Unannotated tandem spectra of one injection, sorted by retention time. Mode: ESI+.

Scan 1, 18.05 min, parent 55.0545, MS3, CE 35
vs, 70-100% at m/z 50.3996 / 52.3865.

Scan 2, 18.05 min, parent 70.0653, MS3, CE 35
vs, 70-100% at m/z 51.5880 / 52.0872 / 56.3094 / 57.8490 / 58.1496 / 58.2995 / 58.7166 / 59.8445 / 61.9634 / 63.9959 / 64.5375 / 64.8725.
s, 30-70% at m/z 62.6473.

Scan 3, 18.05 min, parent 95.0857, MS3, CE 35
vs, 70-100% at m/z 50.7829 / 54.0588 / 55.0545.

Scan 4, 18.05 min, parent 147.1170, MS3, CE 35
vs, 70-100% at m/z 82.7886 / 84.6885 / 105.0703.

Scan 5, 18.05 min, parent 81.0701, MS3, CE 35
vs, 70-100% at m/z 50.0123 / 51.2403 / 53.7518 / 53.8502 / 53.9125 / 54.1313 / 54.6142 / 55.6568 / 55.9375 / 59.6907 / 60.5344 / 61.0734 / 61.1615 / 61.1683 / 67.3200 / 67.9587 / 71.7384 / 71.8757 / 72.7606 / 75.3092 / 76.7444 / 77.8783.
s, 30-70% at m/z 64.5810.

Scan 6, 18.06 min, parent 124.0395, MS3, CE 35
vs, 70-100% at m/z 124.0395.
s, 30-70% at m/z 80.0499.
m, 10-30% at m/z 78.0346 / 83.0608.
w, 0-10% at m/z 55.6184 / 64.5863 / 74.9516 / 102.7591.

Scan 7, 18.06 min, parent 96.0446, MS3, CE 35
vs, 70-100% at m/z 96.0444.
m, 10-30% at m/z 78.0340.
w, 0-10% at m/z 79.9065.

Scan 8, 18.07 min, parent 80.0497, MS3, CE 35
vs, 70-100% at m/z 80.0496.
m, 10-30% at m/z 53.0391.

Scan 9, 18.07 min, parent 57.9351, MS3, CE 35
vs, 70-100% at m/z 57.9351.

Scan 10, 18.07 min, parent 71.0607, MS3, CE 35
vs, 70-100% at m/z 71.0609.
s, 30-70% at m/z 55.0296 / 56.0375 / 64.1905.

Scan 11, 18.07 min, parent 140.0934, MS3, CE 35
vs, 70-100% at m/z 64.3074 / 71.0610 / 140.0928.
s, 30-70% at m/z 69.0481 / 76.3275.

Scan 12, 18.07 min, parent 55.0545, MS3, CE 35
vs, 70-100% at m/z 50.1164 / 51.2729 / 52.1858 / 53.1030 / 53.3989.

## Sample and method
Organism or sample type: Homo sapiens
MS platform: Thermo Fusion Tribrid Orbitrap
Sample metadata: material: feces; extract: 80% methanol with 0.1% formic acid; chromatography: Reversed phase; BEH C18 column (2.1 × 100 mm, 1.7 µm particle size; ); treatment: defined diet
Project: Global profiling for human feces
Repository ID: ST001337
